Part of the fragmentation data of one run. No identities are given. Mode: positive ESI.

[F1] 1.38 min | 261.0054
261.005 / 100%; 136.010 / 36%
106.995 / 35%; 155.007 / 16%
86.051 / 15%; 157.060 / 14%
153.999 / 12%; 233.023 / 9%
244.054 / 8%; 104.000 / 7%
118.990 / 5%; 113.015 / 5%
98.008 / 3%; 91.008 / 3%
146.975 / 3%; 197.036 / 3%
107.998 / 3%; 110.015 / 3%

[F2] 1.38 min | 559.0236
244.019 / 100%; 147.006 / 12%
245.022 / 11%; 86.050 / 10%
559.024 / 8%; 129.986 / 5%

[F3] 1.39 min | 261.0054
261.006 / 100%; 106.994 / 39%
136.009 / 32%; 155.008 / 23%
86.050 / 19%; 157.059 / 14%
233.021 / 13%; 154.000 / 13%
244.053 / 9%; 113.013 / 7%
120.021 / 7%; 110.016 / 5%
118.986 / 5%; 98.010 / 4%
104.002 / 4%; 107.999 / 4%
146.979 / 4%; 147.039 / 3%

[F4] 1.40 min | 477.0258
229.050 / 100%; 248.976 / 34%
213.954 / 23%; 150.991 / 20%
167.986 / 15%; 230.052 / 12%
149.983 / 11%; 477.027 / 10%
86.049 / 9%; 157.024 / 8%
101.018 / 5%; 284.033 / 4%
413.058 / 4%; 123.977 / 4%
156.002 / 3%; 249.979 / 3%
151.993 / 3%; 210.034 / 3%

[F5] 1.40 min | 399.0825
187.021 / 100%; 86.050 / 10%
185.080 / 10%; 188.023 / 7%
229.050 / 5%; 213.061 / 4%

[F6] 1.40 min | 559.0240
244.018 / 100%; 147.006 / 13%
245.020 / 11%; 86.050 / 8%
559.025 / 5%; 357.051 / 4%
129.987 / 4%; 298.009 / 3%

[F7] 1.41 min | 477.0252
229.050 / 100%; 248.978 / 38%
213.955 / 22%; 150.990 / 14%
167.986 / 12%; 230.053 / 11%
157.022 / 11%; 149.983 / 10%
477.028 / 8%; 249.979 / 4%
413.054 / 4%; 86.049 / 3%
123.978 / 3%

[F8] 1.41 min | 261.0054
261.004 / 100%; 136.010 / 36%
86.050 / 36%; 244.055 / 34%
157.058 / 31%; 120.021 / 28%
106.994 / 25%; 155.008 / 16%
116.012 / 15%; 154.000 / 15%
147.041 / 12%; 233.022 / 10%
171.034 / 9%; 113.012 / 8%
129.038 / 7%; 98.008 / 7%
84.035 / 6%; 197.038 / 5%

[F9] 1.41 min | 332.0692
187.057 / 100%; 86.050 / 26%
215.039 / 23%; 188.062 / 9%
101.019 / 9%; 142.054 / 7%
211.010 / 5%; 231.067 / 5%
83.999 / 5%; 143.050 / 5%
267.019 / 3%; 187.984 / 3%

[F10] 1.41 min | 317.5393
136.009 / 100%; 244.019 / 48%
129.039 / 48%; 286.037 / 37%
84.036 / 25%; 227.001 / 22%
129.987 / 21%; 116.013 / 20%
83.998 / 19%; 244.053 / 19%
147.005 / 17%; 292.037 / 16%
147.990 / 15%; 199.023 / 14%
256.051 / 14%; 118.990 / 14%
102.001 / 13%; 91.006 / 12%

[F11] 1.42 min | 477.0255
229.050 / 100%; 248.978 / 36%
213.955 / 22%; 150.990 / 15%
149.983 / 12%; 230.053 / 11%
167.987 / 11%; 157.022 / 10%
477.026 / 8%; 249.979 / 4%
413.055 / 4%; 123.979 / 3%

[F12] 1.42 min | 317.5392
136.009 / 100%; 129.039 / 67%
244.018 / 57%; 84.035 / 32%
129.985 / 23%; 226.999 / 21%
147.005 / 21%; 286.037 / 18%
83.999 / 18%; 292.033 / 18%
118.990 / 17%; 91.006 / 15%
102.003 / 14%; 116.012 / 14%
244.055 / 13%; 256.048 / 9%
86.050 / 9%; 147.989 / 9%

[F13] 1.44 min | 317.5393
136.010 / 100%; 244.018 / 60%
129.039 / 49%; 226.999 / 24%
292.035 / 23%; 147.006 / 22%
84.035 / 21%; 286.037 / 20%
83.999 / 18%; 129.986 / 18%
102.002 / 11%; 118.989 / 10%
91.006 / 10%; 137.012 / 9%
256.050 / 9%; 116.013 / 9%
146.973 / 8%; 245.021 / 8%

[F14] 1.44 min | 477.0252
229.050 / 100%; 248.978 / 41%
213.955 / 18%; 150.991 / 17%
157.023 / 13%; 230.053 / 11%
149.983 / 11%; 167.987 / 11%
477.026 / 8%; 249.980 / 4%
413.055 / 4%

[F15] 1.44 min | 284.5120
110.016 / 100%; 125.993 / 85%
227.010 / 47%; 86.050 / 45%
143.997 / 40%; 98.009 / 36%
164.988 / 25%; 192.969 / 23%
137.006 / 22%; 116.014 / 22%
143.052 / 17%; 83.997 / 15%
253.013 / 14%; 194.020 / 10%
228.012 / 8%; 208.014 / 8%
251.035 / 8%; 211.015 / 8%

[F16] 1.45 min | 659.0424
659.043 / 100%; 389.988 / 15%
512.053 / 9%; 642.027 / 9%
384.052 / 9%; 171.031 / 7%
257.991 / 6%; 129.039 / 6%
132.012 / 6%; 275.993 / 5%
495.036 / 5%; 258.975 / 5%
86.050 / 5%; 354.965 / 5%
240.973 / 4%; 242.999 / 3%
372.967 / 3%; 129.985 / 3%

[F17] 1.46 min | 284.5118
110.016 / 100%; 125.993 / 56%
227.011 / 56%; 98.009 / 38%
86.051 / 35%; 253.017 / 24%
194.020 / 18%; 137.005 / 18%
143.997 / 17%; 164.987 / 15%
116.013 / 15%; 143.049 / 12%
156.006 / 12%; 208.010 / 12%
165.984 / 11%; 126.993 / 11%
192.970 / 11%; 129.040 / 9%

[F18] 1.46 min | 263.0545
120.022 / 100%; 86.049 / 66%
157.059 / 45%; 116.012 / 41%
244.056 / 37%; 171.030 / 21%
136.010 / 12%; 84.035 / 12%
261.001 / 11%; 185.044 / 11%
147.041 / 10%; 129.046 / 10%
121.023 / 9%; 245.052 / 7%
226.052 / 7%; 107.999 / 7%
137.015 / 6%; 158.059 / 6%

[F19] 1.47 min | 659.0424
659.042 / 100%; 389.987 / 11%
512.056 / 8%; 642.025 / 8%
384.052 / 7%; 242.998 / 5%
495.037 / 4%; 171.032 / 4%
86.049 / 4%; 129.039 / 4%
372.969 / 4%; 275.996 / 4%
257.992 / 3%; 354.965 / 3%
132.012 / 3%; 258.975 / 3%
313.955 / 2%; 240.972 / 2%

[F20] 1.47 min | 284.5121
110.016 / 100%; 125.993 / 79%
227.009 / 72%; 86.050 / 58%
98.010 / 39%; 143.049 / 39%
116.012 / 38%; 192.971 / 25%
136.011 / 18%; 194.024 / 16%
137.004 / 16%; 129.039 / 14%
111.020 / 14%; 102.001 / 13%
143.998 / 13%; 156.001 / 13%
171.036 / 13%; 83.016 / 13%

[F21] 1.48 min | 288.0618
143.049 / 100%; 86.051 / 29%
171.033 / 23%; 144.052 / 9%
118.027 / 8%; 116.012 / 6%
120.021 / 5%; 172.032 / 5%
75.012 / 4%

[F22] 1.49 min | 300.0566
116.013 / 100%; 157.059 / 62%
86.049 / 43%; 197.038 / 21%
185.043 / 14%; 130.000 / 12%
110.014 / 10%; 83.998 / 10%
261.005 / 5%; 84.034 / 5%
198.037 / 4%; 300.056 / 4%
136.012 / 4%; 129.005 / 4%
282.910 / 4%; 144.033 / 4%
280.961 / 3%; 283.983 / 3%

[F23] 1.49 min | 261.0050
261.005 / 100%; 136.010 / 38%
106.994 / 16%; 155.007 / 9%
154.000 / 7%; 233.023 / 5%
98.009 / 4%; 86.049 / 4%
146.973 / 3%; 116.012 / 3%
137.012 / 3%; 120.021 / 3%
157.059 / 2%; 118.991 / 2%
113.013 / 2%; 244.057 / 1%
152.991 / 1%

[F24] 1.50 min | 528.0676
528.067 / 100%; 217.018 / 81%
312.052 / 79%; 318.022 / 56%
183.064 / 53%; 211.047 / 28%
313.055 / 12%; 86.051 / 11%
265.034 / 10%; 341.065 / 10%
510.065 / 10%; 218.021 / 8%
319.025 / 8%; 199.014 / 7%
171.032 / 6%; 244.053 / 6%
268.043 / 5%; 212.050 / 5%

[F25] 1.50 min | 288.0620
143.049 / 100%; 86.050 / 39%
171.030 / 20%; 118.027 / 11%
116.011 / 10%; 144.051 / 8%
84.035 / 5%; 75.013 / 4%
172.033 / 4%; 120.021 / 3%

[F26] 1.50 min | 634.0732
634.071 / 100%; 244.018 / 91%
129.038 / 38%; 344.026 / 28%
147.005 / 21%; 391.056 / 18%
245.018 / 16%; 136.009 / 14%
226.997 / 11%; 292.036 / 10%
256.049 / 8%; 631.017 / 8%
431.021 / 8%; 201.030 / 7%
129.986 / 7%; 343.039 / 7%
345.033 / 6%; 392.060 / 5%

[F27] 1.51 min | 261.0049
261.005 / 100%; 136.010 / 32%
106.995 / 14%; 155.007 / 11%
154.000 / 7%; 98.009 / 5%
233.021 / 4%; 116.012 / 3%
120.021 / 3%; 146.972 / 3%
137.013 / 3%; 113.013 / 3%
118.990 / 2%; 86.050 / 2%
244.054 / 2%; 157.059 / 2%
156.009 / 1%; 107.998 / 1%

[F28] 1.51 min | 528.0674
528.066 / 100%; 312.051 / 95%
217.019 / 94%; 318.022 / 59%
183.064 / 58%; 211.047 / 29%
265.034 / 23%; 510.065 / 15%
341.063 / 9%; 218.022 / 9%
313.052 / 9%; 86.050 / 8%
199.015 / 8%; 268.044 / 7%
300.019 / 7%; 184.065 / 7%
266.036 / 7%; 319.025 / 6%

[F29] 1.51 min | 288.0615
143.049 / 100%; 86.050 / 55%
116.012 / 29%; 171.030 / 20%
172.035 / 14%; 144.052 / 13%
83.998 / 11%; 118.025 / 11%
120.020 / 8%; 129.036 / 6%
128.042 / 5%; 117.013 / 5%
157.025 / 5%; 187.980 / 5%
231.070 / 4%; 119.031 / 4%
212.027 / 4%; 225.024 / 4%

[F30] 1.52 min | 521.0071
261.005 / 100%; 136.009 / 19%
262.008 / 15%; 265.033 / 8%
155.008 / 8%; 106.994 / 5%
341.066 / 4%; 263.016 / 4%
233.020 / 3%; 86.051 / 3%
120.021 / 3%

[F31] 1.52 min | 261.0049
261.005 / 100%; 136.010 / 42%
106.995 / 16%; 155.008 / 11%
154.000 / 10%; 120.021 / 6%
98.009 / 5%; 233.022 / 5%
113.014 / 4%; 86.049 / 4%
116.011 / 3%; 118.989 / 3%
146.974 / 3%; 137.011 / 3%
157.059 / 2%; 244.054 / 2%
152.993 / 2%; 188.019 / 2%

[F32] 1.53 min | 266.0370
166.008 / 100%; 120.020 / 61%
121.023 / 7%; 219.046 / 6%
266.036 / 5%

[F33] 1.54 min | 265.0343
166.008 / 100%; 120.021 / 60%
265.034 / 42%; 167.011 / 15%
121.023 / 12%; 116.012 / 11%
86.049 / 11%; 157.059 / 8%
219.047 / 6%; 244.052 / 4%
117.014 / 4%

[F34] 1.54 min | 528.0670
528.066 / 100%; 217.018 / 94%
312.051 / 78%; 183.064 / 58%
318.023 / 56%; 211.047 / 32%
341.065 / 19%; 313.054 / 14%
265.034 / 14%; 86.050 / 11%
319.022 / 10%; 510.062 / 9%
244.019 / 9%; 218.022 / 9%
525.104 / 9%; 171.031 / 8%
184.066 / 8%; 199.013 / 6%

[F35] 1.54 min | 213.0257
213.025 / 100%; 116.013 / 39%
86.050 / 5%; 177.957 / 5%
149.996 / 5%; 169.028 / 5%
127.033 / 5%; 102.003 / 4%
83.012 / 4%; 129.996 / 4%
109.048 / 4%; 117.015 / 4%
122.010 / 4%; 98.049 / 3%
143.919 / 3%; 84.040 / 3%
207.023 / 3%

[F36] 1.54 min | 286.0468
116.012 / 100%; 143.048 / 66%
86.050 / 48%; 129.038 / 23%
171.033 / 17%; 84.036 / 11%
144.052 / 9%; 118.027 / 9%
286.044 / 8%; 257.029 / 6%
117.014 / 5%; 110.014 / 5%
187.015 / 5%; 83.999 / 5%
245.016 / 5%; 140.002 / 4%
157.024 / 4%; 87.055 / 4%

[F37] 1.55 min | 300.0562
116.013 / 100%; 157.059 / 50%
86.050 / 38%; 197.036 / 24%
185.042 / 23%; 158.063 / 8%
186.047 / 7%; 229.050 / 6%
129.998 / 6%; 83.999 / 5%
129.039 / 5%; 142.017 / 5%
171.919 / 4%; 158.040 / 4%
209.004 / 3%; 132.993 / 3%
87.051 / 3%; 288.975 / 3%

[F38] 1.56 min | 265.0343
120.021 / 100%; 166.008 / 97%
265.035 / 34%; 86.049 / 26%
116.013 / 19%; 167.011 / 14%
245.056 / 10%; 157.061 / 10%
121.022 / 9%; 244.054 / 7%
117.015 / 5%; 147.046 / 4%
183.070 / 4%

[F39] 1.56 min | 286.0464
116.012 / 100%; 143.048 / 52%
86.050 / 32%; 129.039 / 23%
171.033 / 13%; 157.023 / 11%
132.037 / 6%; 117.015 / 6%
129.988 / 6%; 84.035 / 5%
83.998 / 5%; 257.029 / 4%
144.049 / 4%; 216.983 / 3%

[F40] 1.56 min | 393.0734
197.037 / 100%; 244.018 / 14%
198.040 / 12%; 245.019 / 7%
169.054 / 7%; 391.025 / 7%
147.006 / 4%; 217.033 / 4%
86.050 / 3%

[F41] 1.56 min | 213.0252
213.027 / 100%; 116.013 / 26%
110.014 / 9%; 86.049 / 8%
170.038 / 5%; 107.020 / 4%
129.004 / 4%; 136.006 / 4%
169.006 / 4%; 193.028 / 3%
95.021 / 3%; 152.942 / 3%
168.974 / 3%; 200.892 / 3%
138.973 / 3%; 166.006 / 3%
195.986 / 3%; 84.002 / 2%

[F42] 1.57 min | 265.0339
166.008 / 100%; 120.021 / 65%
265.034 / 35%; 157.059 / 33%
86.051 / 25%; 116.013 / 16%
244.056 / 16%; 158.061 / 12%
147.040 / 10%; 121.023 / 10%
219.046 / 9%; 117.015 / 8%
130.987 / 4%; 129.038 / 4%
245.053 / 4%; 263.019 / 3%
199.022 / 3%; 229.038 / 3%

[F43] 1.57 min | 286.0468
116.013 / 100%; 86.050 / 52%
143.049 / 50%; 129.038 / 35%
171.034 / 14%; 117.015 / 12%
157.022 / 11%; 132.037 / 11%
83.998 / 10%; 257.027 / 5%
229.049 / 4%; 87.050 / 4%
110.016 / 4%; 84.034 / 4%
159.014 / 3%; 183.030 / 3%

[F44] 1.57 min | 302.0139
302.012 / 100%; 116.012 / 94%
157.058 / 77%; 86.049 / 71%
185.042 / 25%; 205.002 / 24%
187.982 / 23%; 117.015 / 11%
158.063 / 10%; 206.004 / 10%
145.993 / 9%; 158.044 / 7%
229.045 / 7%; 129.997 / 6%
144.033 / 6%; 110.016 / 6%
125.009 / 5%; 118.995 / 4%

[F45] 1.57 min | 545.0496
244.018 / 100%; 86.049 / 41%
300.020 / 36%; 147.005 / 19%
247.015 / 17%; 399.044 / 15%
245.020 / 13%; 345.024 / 12%
159.001 / 10%; 545.054 / 8%
186.986 / 8%; 161.014 / 7%
371.061 / 7%; 215.040 / 6%
302.036 / 6%; 357.059 / 6%
102.002 / 6%; 272.039 / 6%

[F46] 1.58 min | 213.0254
213.024 / 100%; 116.013 / 13%
184.064 / 8%; 84.005 / 7%
84.911 / 6%; 99.040 / 6%
166.020 / 5%; 101.020 / 5%
120.020 / 5%; 91.009 / 4%
176.931 / 4%; 86.048 / 4%
134.974 / 4%; 168.011 / 4%
147.006 / 4%; 139.972 / 3%
142.053 / 3%; 154.994 / 2%

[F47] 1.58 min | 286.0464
116.012 / 100%; 143.049 / 40%
129.039 / 19%; 86.050 / 16%
171.031 / 16%; 117.015 / 7%
157.022 / 5%; 257.025 / 4%
132.036 / 4%

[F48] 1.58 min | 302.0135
302.013 / 100%; 86.050 / 54%
157.058 / 51%; 116.012 / 48%
205.001 / 26%; 185.041 / 20%
187.981 / 14%; 145.988 / 9%
158.044 / 8%; 144.012 / 7%
159.018 / 6%; 158.064 / 6%
117.015 / 5%; 141.992 / 4%
118.007 / 4%; 84.035 / 3%
156.004 / 3%; 188.986 / 3%

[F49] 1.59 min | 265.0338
120.020 / 100%; 86.050 / 78%
116.012 / 55%; 157.058 / 54%
244.056 / 38%; 166.005 / 30%
245.053 / 22%; 265.036 / 21%
121.024 / 18%; 158.058 / 15%
129.986 / 13%; 110.017 / 11%
84.034 / 9%; 117.013 / 8%
171.035 / 8%; 129.037 / 8%
130.020 / 8%; 93.018 / 7%

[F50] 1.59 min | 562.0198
296.062 / 100%; 562.018 / 96%
347.982 / 86%; 215.040 / 65%
86.050 / 54%; 429.040 / 52%
197.036 / 46%; 248.957 / 44%
187.056 / 43%; 173.045 / 41%
215.004 / 37%; 448.987 / 23%
201.032 / 21%; 297.064 / 20%
316.010 / 13%; 133.980 / 12%
348.983 / 11%; 187.020 / 10%

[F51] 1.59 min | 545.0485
244.018 / 100%; 86.049 / 42%
300.020 / 32%; 399.045 / 16%
147.006 / 15%; 247.018 / 15%
186.984 / 11%; 545.053 / 9%
245.021 / 9%; 129.984 / 8%
159.000 / 8%; 83.999 / 7%
345.022 / 7%; 161.014 / 6%
140.999 / 6%; 215.039 / 6%
357.051 / 5%; 226.998 / 5%

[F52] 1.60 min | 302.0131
157.058 / 100%; 302.013 / 75%
86.050 / 42%; 185.042 / 34%
116.012 / 26%; 205.003 / 18%
187.985 / 15%; 158.061 / 10%
118.027 / 5%; 159.016 / 5%
186.049 / 4%; 231.065 / 4%
117.015 / 4%; 145.990 / 4%

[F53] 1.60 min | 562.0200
562.020 / 100%; 347.983 / 78%
296.063 / 72%; 215.040 / 54%
86.050 / 53%; 173.046 / 46%
429.039 / 40%; 197.037 / 37%
215.003 / 31%; 248.959 / 31%
187.057 / 28%; 448.987 / 22%
201.030 / 18%; 297.065 / 17%
316.007 / 16%; 213.025 / 14%
314.065 / 12%; 133.978 / 12%

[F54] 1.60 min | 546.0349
244.017 / 100%; 86.050 / 41%
300.019 / 38%; 247.015 / 21%
186.983 / 16%; 159.000 / 15%
147.005 / 14%; 399.045 / 12%
245.020 / 9%; 129.987 / 9%
357.054 / 8%; 215.041 / 8%
230.009 / 7%; 140.997 / 7%
284.031 / 6%; 147.990 / 6%
301.024 / 6%; 185.077 / 6%

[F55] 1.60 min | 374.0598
86.050 / 100%; 199.088 / 83%
227.070 / 53%; 261.026 / 42%
147.989 / 38%; 136.009 / 19%
197.036 / 16%; 129.985 / 11%
127.027 / 10%; 83.997 / 10%
200.091 / 9%; 102.001 / 7%
84.035 / 7%; 120.005 / 6%
129.037 / 5%; 87.054 / 5%
133.977 / 5%; 147.043 / 5%

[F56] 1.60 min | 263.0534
120.020 / 100%; 86.050 / 79%
116.012 / 73%; 157.058 / 65%
244.052 / 41%; 147.042 / 16%
244.980 / 15%; 129.039 / 15%
117.017 / 13%; 121.025 / 11%
103.001 / 9%; 171.030 / 8%
83.997 / 7%; 110.016 / 7%
192.016 / 6%; 185.045 / 6%
84.034 / 6%; 261.009 / 5%

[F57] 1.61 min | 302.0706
157.058 / 100%; 86.050 / 44%
185.042 / 44%; 116.012 / 11%
158.061 / 10%; 231.064 / 7%
186.045 / 6%; 118.027 / 4%
205.002 / 4%

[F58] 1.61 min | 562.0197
562.021 / 100%; 296.063 / 100%
347.984 / 89%; 215.040 / 57%
197.037 / 55%; 86.049 / 52%
173.047 / 47%; 215.003 / 45%
429.042 / 40%; 248.958 / 37%
187.055 / 35%; 213.025 / 33%
448.986 / 28%; 297.067 / 19%
187.022 / 14%; 201.030 / 14%
142.054 / 13%; 348.988 / 12%

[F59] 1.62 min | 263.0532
120.021 / 100%; 116.012 / 57%
86.049 / 48%; 157.059 / 45%
244.052 / 31%; 121.023 / 11%
84.035 / 9%; 185.042 / 7%
130.002 / 6%; 158.062 / 6%
146.028 / 6%; 136.008 / 5%
83.999 / 4%; 106.994 / 4%
158.014 / 4%; 91.006 / 4%
103.002 / 4%; 147.039 / 4%

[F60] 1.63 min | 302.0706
157.058 / 100%; 86.050 / 45%
185.042 / 41%; 158.062 / 7%
231.064 / 7%; 116.012 / 5%
118.027 / 4%; 186.044 / 4%

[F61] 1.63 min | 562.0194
562.019 / 100%; 347.984 / 91%
296.063 / 83%; 86.049 / 58%
215.039 / 54%; 173.046 / 46%
197.036 / 44%; 248.958 / 42%
429.044 / 36%; 215.002 / 34%
187.056 / 32%; 213.025 / 27%
448.985 / 27%; 544.014 / 15%
297.064 / 13%; 348.984 / 13%
314.064 / 13%; 201.030 / 13%

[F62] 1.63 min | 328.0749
116.012 / 100%; 185.078 / 78%
86.050 / 53%; 213.062 / 44%
186.080 / 7%; 214.062 / 7%
117.014 / 5%; 229.048 / 4%
129.038 / 3%

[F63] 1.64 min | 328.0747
185.078 / 100%; 116.012 / 91%
86.050 / 55%; 213.061 / 44%
229.048 / 10%; 186.078 / 6%
214.063 / 5%; 84.035 / 3%

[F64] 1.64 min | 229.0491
229.048 / 100%; 86.050 / 23%
116.011 / 11%; 183.061 / 9%
129.040 / 8%; 181.010 / 5%
132.036 / 4%; 149.049 / 4%
158.041 / 4%; 84.993 / 3%
110.019 / 3%; 171.018 / 3%
124.015 / 3%; 226.059 / 3%
205.974 / 3%; 155.973 / 3%
184.031 / 3%; 201.007 / 3%

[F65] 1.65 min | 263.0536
120.021 / 100%; 116.012 / 71%
86.049 / 51%; 157.058 / 37%
244.053 / 36%; 130.024 / 21%
147.039 / 17%; 84.034 / 11%
185.041 / 10%; 121.025 / 9%
158.062 / 8%; 245.053 / 8%
125.993 / 6%; 98.008 / 5%
129.985 / 5%; 117.015 / 5%
250.964 / 5%; 136.009 / 4%

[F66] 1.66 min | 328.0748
185.078 / 100%; 116.012 / 98%
213.061 / 50%; 86.050 / 38%
186.082 / 9%; 229.050 / 6%
214.064 / 5%; 117.015 / 5%

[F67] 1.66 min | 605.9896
474.953 / 100%; 203.008 / 91%
605.989 / 89%; 244.964 / 86%
345.967 / 66%; 230.991 / 63%
376.002 / 60%; 216.981 / 49%
140.002 / 37%; 243.021 / 28%
102.002 / 22%; 475.954 / 22%
83.999 / 22%; 587.985 / 19%
180.975 / 19%; 86.050 / 18%
446.973 / 16%; 198.978 / 16%

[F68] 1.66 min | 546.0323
86.050 / 100%; 300.019 / 90%
244.018 / 44%; 247.017 / 43%
186.984 / 41%; 399.043 / 24%
373.004 / 24%; 159.000 / 18%
215.041 / 16%; 102.001 / 14%
272.036 / 14%; 140.997 / 13%
147.990 / 13%; 213.062 / 12%
83.999 / 10%; 400.047 / 10%
226.016 / 10%; 546.031 / 9%

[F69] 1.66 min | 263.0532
120.020 / 100%; 116.012 / 69%
157.058 / 48%; 86.049 / 42%
244.055 / 26%; 84.035 / 10%
185.042 / 9%; 121.023 / 9%
129.036 / 8%; 158.062 / 8%
98.006 / 8%; 103.000 / 6%
171.029 / 6%; 117.014 / 6%
147.041 / 5%; 130.025 / 4%
244.026 / 4%; 87.047 / 4%

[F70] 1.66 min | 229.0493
229.051 / 100%; 86.050 / 46%
116.011 / 12%; 158.017 / 12%
181.012 / 8%; 157.060 / 6%
115.027 / 6%; 182.955 / 6%
176.004 / 5%; 184.023 / 5%
166.048 / 5%; 205.036 / 5%
111.965 / 5%; 183.063 / 5%
225.017 / 5%; 84.038 / 4%
103.009 / 4%; 211.013 / 4%

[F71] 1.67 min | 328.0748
185.078 / 100%; 116.012 / 92%
213.061 / 54%; 86.049 / 42%
186.080 / 9%; 229.049 / 8%
214.065 / 6%; 117.014 / 3%

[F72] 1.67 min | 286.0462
116.012 / 100%; 143.048 / 45%
86.049 / 32%; 171.031 / 11%
117.016 / 6%; 84.033 / 6%
120.020 / 5%; 110.015 / 4%
84.000 / 4%; 172.037 / 3%
144.046 / 3%; 129.039 / 3%

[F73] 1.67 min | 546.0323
373.004 / 100%; 244.018 / 89%
300.020 / 88%; 86.050 / 65%
247.014 / 56%; 399.043 / 50%
186.983 / 33%; 159.000 / 26%
543.032 / 25%; 374.005 / 20%
147.004 / 17%; 129.987 / 16%
147.989 / 16%; 213.059 / 16%
245.020 / 13%; 257.992 / 13%
140.997 / 13%; 371.062 / 12%

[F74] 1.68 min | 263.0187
120.020 / 100%; 116.012 / 69%
86.050 / 61%; 157.059 / 42%
244.055 / 40%; 263.021 / 35%
129.040 / 23%; 158.063 / 16%
147.042 / 15%; 244.978 / 14%
84.036 / 13%; 171.032 / 10%
245.056 / 10%; 121.024 / 9%
130.020 / 9%; 185.041 / 8%
136.006 / 6%; 117.015 / 5%

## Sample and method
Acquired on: maXis
This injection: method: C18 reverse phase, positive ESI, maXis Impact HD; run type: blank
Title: HMP cultures full set
Tags: bacteria, cultures, gut
MassIVE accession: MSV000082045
